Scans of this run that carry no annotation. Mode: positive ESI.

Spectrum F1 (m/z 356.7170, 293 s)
dominant, > 33 %: [114.0918]
intermediate, 8–33 %: [97.0694, 100.1099, 148.1212, 155.1281, 182.1543, 196.1716, 213.1945, 293.1764]
minor, ≤ 8 %: [141.1175, 162.1170, 209.1666, 209.1742, 210.1441, 210.1545, 220.1913, 228.1614, 323.2363]

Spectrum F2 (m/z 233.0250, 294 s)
dominant, > 33 %: [69.0448, 151.1239]
minor, ≤ 8 %: [79.0567, 81.0686, 83.0549, 83.0852, 105.0713, 115.0609, 134.0776, 144.0961, 145.1021, 152.1237, 152.1333, 158.0781, 159.0811, 173.1005, 188.1140, 204.0855]

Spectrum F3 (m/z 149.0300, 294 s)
dominant, > 33 %: [77.0383, 105.0334]
intermediate, 8–33 %: [91.0536, 105.0748, 121.0659]
minor, ≤ 8 %: [51.0223, 65.0374, 79.0551, 80.0599, 92.0591, 106.0442, 107.0489, 109.0271, 115.0543, 115.0613, 116.0669, 131.0906, 134.0917]

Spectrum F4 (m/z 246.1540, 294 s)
dominant, > 33 %: [82.0654]
intermediate, 8–33 %: [91.0551, 93.0702]
minor, ≤ 8 %: [67.0413, 77.0376, 79.0541, 80.0471, 83.0699, 105.0695, 121.0997, 124.0767, 131.0847, 131.0965]

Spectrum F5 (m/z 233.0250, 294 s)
dominant, > 33 %: [69.0445, 151.1230]
minor, ≤ 8 %: [70.0522, 91.0531, 105.0770, 117.0694, 121.0632, 131.0864, 132.0864, 144.0900, 145.0984, 152.1242, 172.0908, 177.0622]

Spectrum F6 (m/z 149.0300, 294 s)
dominant, > 33 %: [77.0392, 105.0346]
intermediate, 8–33 %: [91.0550]
minor, ≤ 8 %: [65.0367, 69.0331, 78.0399, 79.0478, 79.0522, 91.0475, 93.0685, 94.0402, 103.0522, 105.0554, 108.0806, 117.0622, 119.0853, 133.0659, 134.0930]

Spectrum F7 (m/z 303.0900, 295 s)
dominant, > 33 %: [158.0983, 204.1046, 204.1384, 222.1493, 244.1325]
intermediate, 8–33 %: [129.0193, 131.0861, 139.0009, 144.0825, 145.0839, 146.0984, 166.0900, 181.0818, 202.1477, 221.1313, 243.1820, 245.0554, 263.1337]

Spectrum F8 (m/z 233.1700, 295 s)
dominant, > 33 %: [69.0447, 151.1232]
minor, ≤ 8 %: [83.0824, 84.0848, 105.0750, 119.0917, 131.0848, 151.0062, 152.1279]

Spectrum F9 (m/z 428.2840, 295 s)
dominant, > 33 %: [114.0918, 210.1499]
intermediate, 8–33 %: [100.1128, 166.1235, 228.1593, 266.2130, 283.2354]
minor, ≤ 8 %: [115.0939, 131.1205, 227.1825, 245.1863, 267.2123, 353.0727, 392.2914, 393.2718, 396.1081, 410.3002, 411.2806]

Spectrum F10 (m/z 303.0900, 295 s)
dominant, > 33 %: [109.1045, 129.0169, 129.0250, 139.0001, 144.0816, 145.0873, 159.1049, 204.0999, 204.1410, 208.1024, 216.0986, 222.1490, 226.1269, 240.1859, 244.1318, 245.0469]
intermediate, 8–33 %: [228.1407, 263.1314]

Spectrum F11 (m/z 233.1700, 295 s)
dominant, > 33 %: [69.0448, 151.1228]
minor, ≤ 8 %: [83.0845, 83.0917, 152.1263]

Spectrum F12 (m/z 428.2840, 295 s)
dominant, > 33 %: [114.0918, 210.1494, 266.2122]
intermediate, 8–33 %: [166.1250, 228.1599, 245.1882, 279.2113, 283.2379, 396.1060]
minor, ≤ 8 %: [100.1091, 211.1516, 227.1695, 227.1790, 265.2263, 297.2206, 353.0678, 393.2961, 411.2897]

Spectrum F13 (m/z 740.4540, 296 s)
dominant, > 33 %: [89.0597, 133.0860, 177.1126, 723.4364, 740.4627]
intermediate, 8–33 %: [221.1340, 265.1662, 353.2228, 724.4460]
minor, ≤ 8 %: [131.0689, 131.0755, 175.1003, 178.1174, 221.1443, 309.1935, 397.2468, 441.2686, 679.4036]

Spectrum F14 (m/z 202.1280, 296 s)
dominant, > 33 %: [158.0971, 172.1111]
intermediate, 8–33 %: [115.0535, 157.0755, 173.1172, 186.1288]
minor, ≤ 8 %: [91.0548, 103.0521, 105.0660, 105.0739, 119.0895, 141.0738, 144.0787, 146.1010, 157.1031, 159.1004, 161.0584, 187.1394]

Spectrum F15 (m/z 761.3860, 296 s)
dominant, > 33 %: [761.3944]
intermediate, 8–33 %: [761.5128]
minor, ≤ 8 %: [761.2318, 761.3232]

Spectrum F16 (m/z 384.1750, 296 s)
dominant, > 33 %: [128.0625, 137.0985, 141.1170, 196.9198, 203.1365, 213.0785, 217.1208, 218.0884, 221.1700, 253.1520, 257.1133, 267.1249, 296.2393, 302.1796, 320.1354, 329.1217, 343.1510, 367.2588]

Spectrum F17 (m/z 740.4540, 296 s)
dominant, > 33 %: [133.0866, 177.1143, 723.4371, 724.4423]
intermediate, 8–33 %: [89.0600, 221.1373, 265.1651, 309.1929]
minor, ≤ 8 %: [87.0452, 131.0758, 175.0939, 178.1208, 219.1288, 221.1479, 353.2173, 397.2492, 485.2923, 679.4223]

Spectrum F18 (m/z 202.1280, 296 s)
dominant, > 33 %: [158.0965, 158.1042, 172.1130]
intermediate, 8–33 %: [91.0531, 105.0682, 115.0533, 115.0610, 117.0733, 131.0701, 133.0644, 142.0803, 157.0798, 159.0998, 161.0577, 173.1117, 173.1215]
minor, ≤ 8 %: [116.0558, 145.0633]

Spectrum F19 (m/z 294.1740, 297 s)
dominant, > 33 %: [112.0766, 130.0869]
intermediate, 8–33 %: [113.0592]
minor, ≤ 8 %: [69.0701, 69.0763, 84.0807, 84.0876, 95.0490, 95.0571, 107.0833, 109.0656, 113.0807, 123.0815, 133.0649, 135.1199, 147.0875, 161.0595, 175.1093]

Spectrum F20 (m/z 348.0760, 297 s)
dominant, > 33 %: [105.0696, 156.0283, 307.1525]
intermediate, 8–33 %: [93.0687, 95.0351, 114.0921, 133.0638, 136.0620, 156.0381, 161.0586, 165.0876, 166.0812, 184.1030, 243.1027, 256.2018, 256.2147, 266.1787, 307.1054]

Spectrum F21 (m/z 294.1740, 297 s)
dominant, > 33 %: [112.0764, 130.0883]
intermediate, 8–33 %: [69.0696, 113.0611]
minor, ≤ 8 %: [67.0552, 84.0872, 93.0706, 94.0682, 95.0453, 95.0531, 105.0701, 109.1064, 113.0804, 131.0918, 133.0626, 138.0967, 161.0650, 207.0955]

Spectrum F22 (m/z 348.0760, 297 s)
dominant, > 33 %: [105.0728, 133.0639, 156.0230, 156.0325, 256.2053]
intermediate, 8–33 %: [100.1161, 107.0941, 114.0944, 119.0835, 133.0724, 161.0641, 168.0406, 206.1300, 266.1485, 286.1915, 302.2173, 303.2084, 307.1501]

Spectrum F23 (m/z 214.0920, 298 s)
dominant, > 33 %: [186.0911]
intermediate, 8–33 %: [157.0893, 158.0967]
minor, ≤ 8 %: [92.0470, 92.0541, 131.0742, 141.0688, 143.0749, 158.1085, 159.0963, 167.0786, 168.0817, 171.1042, 184.1129, 185.0847, 187.0965, 198.1272, 199.1365]

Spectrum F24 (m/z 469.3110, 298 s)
dominant, > 33 %: [114.0902, 210.1488, 268.2153]
intermediate, 8–33 %: [100.1143, 128.0742, 155.1328, 212.1764, 219.1668, 227.1764, 228.1587, 268.7240, 276.7345, 283.7210, 324.7546, 340.2646, 397.2889, 436.3257, 453.3529]

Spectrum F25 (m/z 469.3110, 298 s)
dominant, > 33 %: [114.0913, 210.1490, 268.2149, 324.7554]
intermediate, 8–33 %: [155.1293, 196.1725, 227.1726, 228.1545, 228.1646, 244.1990, 268.7169, 275.2044, 284.2202, 323.2345, 325.2524, 326.2898, 340.2671, 341.2479]

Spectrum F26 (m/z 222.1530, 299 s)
dominant, > 33 %: [91.0546, 93.0695, 121.1016, 131.0857]
intermediate, 8–33 %: [58.0633, 77.0423, 79.0556, 105.0677, 105.0753, 115.0619, 116.0636, 149.0935, 149.1026, 162.0979, 207.0992, 207.1092]
minor, ≤ 8 %: [129.0688, 177.1275]

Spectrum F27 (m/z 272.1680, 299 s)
dominant, > 33 %: [172.1134]
intermediate, 8–33 %: [173.1171, 212.1466]
minor, ≤ 8 %: [109.0978, 126.1032, 133.0693, 156.0736, 174.1152, 187.1272, 190.1314, 201.1402, 202.1600, 212.1386, 213.1460, 214.1599, 228.1383, 233.0973, 254.1900]

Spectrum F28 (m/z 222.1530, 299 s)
dominant, > 33 %: [91.0536, 93.0707, 121.0986, 131.0845, 207.1017, 207.1114]
intermediate, 8–33 %: [77.0385, 79.0564, 91.0592, 105.0731, 116.0593, 116.0672, 117.0661, 119.0832, 121.1075, 131.0923, 149.0977, 208.1096]

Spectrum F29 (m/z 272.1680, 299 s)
dominant, > 33 %: [172.1130]
intermediate, 8–33 %: [144.1049, 212.1437]
minor, ≤ 8 %: [91.0586, 104.0650, 128.0695, 132.0560, 173.1062, 173.1197, 184.1134, 186.1329, 190.1046, 197.1307, 203.1166, 210.1294, 214.1576, 237.1982, 254.1922]

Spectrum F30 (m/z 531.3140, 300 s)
dominant, > 33 %: [89.0606, 133.0878]
intermediate, 8–33 %: [99.0803, 239.1511, 531.3066]
minor, ≤ 8 %: [143.1134, 151.0990, 174.1548, 175.0977, 177.1122, 187.1279, 206.1517, 221.1338, 231.1631, 252.0387, 351.1930, 396.2468, 515.2257]

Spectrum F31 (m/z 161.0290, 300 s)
dominant, > 33 %: [77.0426, 79.0554, 91.0546, 103.0549, 115.0552]
intermediate, 8–33 %: [77.0372, 91.0599, 105.0712, 116.0624, 117.0693, 128.0624]
minor, ≤ 8 %: [80.0577, 93.0695, 102.0475, 103.0637, 131.0492, 131.0865, 133.1017]

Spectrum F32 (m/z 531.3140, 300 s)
dominant, > 33 %: [133.0855]
intermediate, 8–33 %: [89.0579, 89.0625, 99.0821, 131.0763, 134.0947, 143.1050, 144.0986, 151.1134, 177.0936, 177.1078, 178.1267, 187.1333, 206.1554, 230.1413, 316.9330, 514.2784, 531.3091]

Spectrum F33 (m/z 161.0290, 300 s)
dominant, > 33 %: [77.0393, 91.0543, 103.0544, 105.0710, 115.0543]
intermediate, 8–33 %: [79.0535, 116.0586, 128.0598, 128.0686, 145.0643]
minor, ≤ 8 %: [78.0402, 89.0389, 117.0672, 118.0759, 121.0665, 129.0751, 130.0804, 145.0263]

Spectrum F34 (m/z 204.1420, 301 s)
dominant, > 33 %: [134.0968, 160.1124, 174.1294]
intermediate, 8–33 %: [135.1013, 146.0970, 147.1045, 161.1179]
minor, ≤ 8 %: [105.0702, 107.0686, 117.0596, 119.0854, 129.0645, 131.0846, 132.0782, 132.0886, 158.0988, 174.0950, 176.1012]

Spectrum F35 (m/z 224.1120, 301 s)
dominant, > 33 %: [208.1120, 209.1207]
intermediate, 8–33 %: [210.1263]
minor, ≤ 8 %: [97.9739, 105.0716, 126.0087, 133.0686, 165.0722, 167.0813, 183.1205, 194.0961]

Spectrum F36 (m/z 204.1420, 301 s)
dominant, > 33 %: [134.0966, 160.1122]
intermediate, 8–33 %: [146.0977, 147.1021, 161.1183, 174.1287]
minor, ≤ 8 %: [91.0527, 117.0626, 121.0872, 132.0818, 135.1008, 135.1082, 144.0874, 147.1108, 158.0965, 161.1099, 175.1293, 189.1530]

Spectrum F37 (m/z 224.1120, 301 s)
dominant, > 33 %: [208.1121, 209.1194]
intermediate, 8–33 %: [208.1218, 210.1183, 210.1301]
minor, ≤ 8 %: [82.0710, 91.0521, 91.0559, 97.9701, 97.9779, 105.0696, 124.0843, 161.0554, 161.0658, 180.0842, 194.0980, 195.1050, 209.0815]

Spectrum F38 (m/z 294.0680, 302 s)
dominant, > 33 %: [105.0703, 133.0652, 161.0594]
intermediate, 8–33 %: [103.0538, 135.0807]
minor, ≤ 8 %: [77.0401, 79.0536, 79.0594, 91.0598, 106.0748, 131.0906, 132.0825, 134.0702, 145.1023, 159.0805, 162.0618, 174.0891, 230.0793]

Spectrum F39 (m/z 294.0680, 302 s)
dominant, > 33 %: [105.0703, 133.0653, 161.0604]
intermediate, 8–33 %: [79.0542, 103.0530, 135.0814]
minor, ≤ 8 %: [79.0612, 91.0542, 103.0596, 106.0785, 107.0896, 134.0697, 143.0914, 160.0797, 162.0624, 162.0769, 178.0903, 230.0871]

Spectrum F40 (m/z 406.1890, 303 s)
dominant, > 33 %: [365.1832, 365.1997, 366.1959]
intermediate, 8–33 %: [114.0990, 120.0871, 121.1050, 144.1097, 157.0903, 165.0928, 166.0976, 207.0963, 215.0397, 226.1807, 243.1425, 302.0703, 347.1727, 365.1571, 406.1851]

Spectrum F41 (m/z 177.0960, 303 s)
dominant, > 33 %: [91.0550, 105.0703, 107.0903, 117.0681, 129.0679, 131.0854]
intermediate, 8–33 %: [77.0388, 79.0528, 79.0587, 93.0695, 103.0543, 107.0842, 115.0539, 116.0601, 121.0659, 133.1010, 147.0832, 159.1175]

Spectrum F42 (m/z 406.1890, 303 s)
dominant, > 33 %: [365.1953, 406.1949]
intermediate, 8–33 %: [133.1035, 149.0996, 186.1544, 191.0720, 226.1759, 229.1477, 242.0588, 242.1346, 262.1422, 347.1603, 365.1641, 365.2141, 366.1964]
minor, ≤ 8 %: [205.0947, 231.1496, 389.2587]

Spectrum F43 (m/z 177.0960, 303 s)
dominant, > 33 %: [91.0556, 93.0711, 105.0708, 107.0853, 129.0688]
intermediate, 8–33 %: [77.0390, 81.0709, 103.0550, 115.0529, 117.0668, 119.0839, 131.0546, 131.0824, 131.0903, 133.1052, 159.1177, 159.1261, 160.1210]

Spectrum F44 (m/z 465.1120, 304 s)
dominant, > 33 %: [421.1471]
intermediate, 8–33 %: [216.0767, 217.0846, 379.1347, 422.1538]
minor, ≤ 8 %: [185.0547, 218.0874, 227.0542, 268.7269, 271.0431, 379.1474, 380.1409, 403.1274, 404.1491]

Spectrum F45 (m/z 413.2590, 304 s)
dominant, > 33 %: [114.0925]
intermediate, 8–33 %: [100.1129, 115.0969, 148.1221, 155.1283, 182.1549, 196.1659, 210.1452, 210.1559, 213.1974, 220.1850, 268.2150, 322.2564, 323.2454, 326.2809, 327.2832, 413.2552]
minor, ≤ 8 %: [209.1622]

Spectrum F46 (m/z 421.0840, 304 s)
dominant, > 33 %: [149.0242, 207.0651, 229.0473]
intermediate, 8–33 %: [171.0068]
minor, ≤ 8 %: [170.9990, 185.0556, 205.0988, 208.0714, 208.0781, 215.0498, 230.0509, 233.1295, 258.1405, 305.1146, 306.1768, 376.7029, 403.2757, 406.1984]

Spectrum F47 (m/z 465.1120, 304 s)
dominant, > 33 %: [421.1467]
intermediate, 8–33 %: [216.0761, 217.0829, 379.1380, 422.1483]
minor, ≤ 8 %: [167.0319, 218.0881, 227.0551, 271.0451, 380.1328, 380.1504, 403.1439, 422.1662]

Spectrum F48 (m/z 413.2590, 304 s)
dominant, > 33 %: [114.0917, 155.1320, 210.1507]
intermediate, 8–33 %: [148.1222, 148.1321, 196.1714, 209.1669, 213.1952, 228.1597, 268.2140, 322.2451, 323.2309, 326.2780, 413.2545]
minor, ≤ 8 %: [100.1110, 126.0959, 162.1224, 341.2447]

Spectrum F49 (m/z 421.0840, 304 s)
dominant, > 33 %: [207.0661, 229.0476]
intermediate, 8–33 %: [149.0223, 149.0294, 171.0045]
minor, ≤ 8 %: [99.0488, 149.1021, 150.0334, 185.0563, 208.0664, 208.0795, 230.0547, 245.1308, 262.0853, 305.1008, 305.1152, 317.0665, 363.0787]

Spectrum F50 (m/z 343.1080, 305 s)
dominant, > 33 %: [94.0642, 109.1002, 114.0982, 119.0905, 161.0968, 162.0954, 180.1012, 180.1112, 202.1767, 207.0599, 220.1323, 227.0973, 297.1225, 297.1345, 303.1204, 303.1412, 307.1555, 309.1985]

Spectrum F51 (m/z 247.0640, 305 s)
dominant, > 33 %: [84.0834]
intermediate, 8–33 %: [79.0553, 103.0551, 105.0700, 117.0709, 119.0883, 124.0866, 129.0772, 131.0875, 144.1008, 145.0644, 145.1006, 150.0902, 160.0792, 174.0952, 178.0853, 188.1113, 201.1470]

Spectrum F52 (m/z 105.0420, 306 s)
dominant, > 33 %: [77.0390]
intermediate, 8–33 %: [79.0557, 103.0541]
minor, ≤ 8 %: [51.0241, 78.0412, 79.0460, 79.0518, 79.0624, 89.0368, 89.0434, 103.0594]

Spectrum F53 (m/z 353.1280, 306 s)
dominant, > 33 %: [273.1943, 278.1372, 291.1059, 295.2021, 296.1485, 335.1467]
intermediate, 8–33 %: [96.0481, 137.0729, 145.1035, 146.1024, 165.0863, 172.1185, 172.1340, 189.1139, 205.1240, 272.1680, 335.2288, 336.2195]

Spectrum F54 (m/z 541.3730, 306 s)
dominant, > 33 %: [114.0913, 228.1597, 341.2437, 523.3821]
intermediate, 8–33 %: [196.1708, 210.1484, 227.1773, 245.1840, 279.2088, 323.2307, 340.2649, 342.2522, 396.3178, 410.2988, 411.2917, 524.3809, 524.3985, 541.3721]

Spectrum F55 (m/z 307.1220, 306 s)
dominant, > 33 %: [98.0640, 99.0495, 121.1017, 131.0824, 131.0925, 133.1037, 149.0989, 152.0707, 161.0136, 221.0234, 221.0389, 249.1055, 290.2245]
intermediate, 8–33 %: [148.1175, 157.1021, 175.1055, 261.1547, 268.1606]

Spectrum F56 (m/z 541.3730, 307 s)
dominant, > 33 %: [114.0914, 341.2557, 396.3206, 410.3088, 523.3909, 524.3830]
intermediate, 8–33 %: [227.1740, 227.1840, 228.1627, 297.2207, 323.2257, 341.2405, 396.3389, 397.2971, 397.3216, 410.2916, 411.3045, 524.3565]

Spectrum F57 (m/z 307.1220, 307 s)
dominant, > 33 %: [93.0674, 105.0679, 131.0852, 142.1230, 161.0166, 204.1220, 219.1098]
intermediate, 8–33 %: [98.9761, 121.1007, 145.1023, 149.0936, 158.0978, 189.0543, 225.0936, 242.0428, 249.1156, 254.1299, 267.1562]

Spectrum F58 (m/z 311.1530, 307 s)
dominant, > 33 %: [93.0684, 112.1191, 117.0682, 135.0465, 136.1177, 147.0407, 148.1145, 184.0999, 229.0712, 229.1223, 229.1314, 230.1645, 293.1697]
intermediate, 8–33 %: [108.0807, 145.1074, 180.1032, 266.1858, 294.2433]

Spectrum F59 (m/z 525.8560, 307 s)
dominant, > 33 %: [114.0923, 228.1582, 268.2165, 324.7567, 325.2586]
intermediate, 8–33 %: [210.1485, 224.1268, 253.1416, 275.2115, 333.2642, 340.2551, 341.2428, 381.2918, 381.3063, 389.8082, 396.8082, 453.3478, 454.3367]

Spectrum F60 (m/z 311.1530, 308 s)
dominant, > 33 %: [79.0536, 113.0637, 131.0787, 137.1010, 143.0879, 147.0349, 147.1009, 173.0941, 184.1006, 187.1185, 189.0049, 189.0883, 200.0833, 205.0891, 212.1693, 237.1117, 266.1627, 309.2238]

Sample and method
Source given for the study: cover crops
Preparation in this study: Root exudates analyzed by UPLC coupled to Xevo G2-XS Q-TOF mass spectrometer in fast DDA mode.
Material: root exudate
Data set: CoverCrop RootExudates LCMS/MS DDA
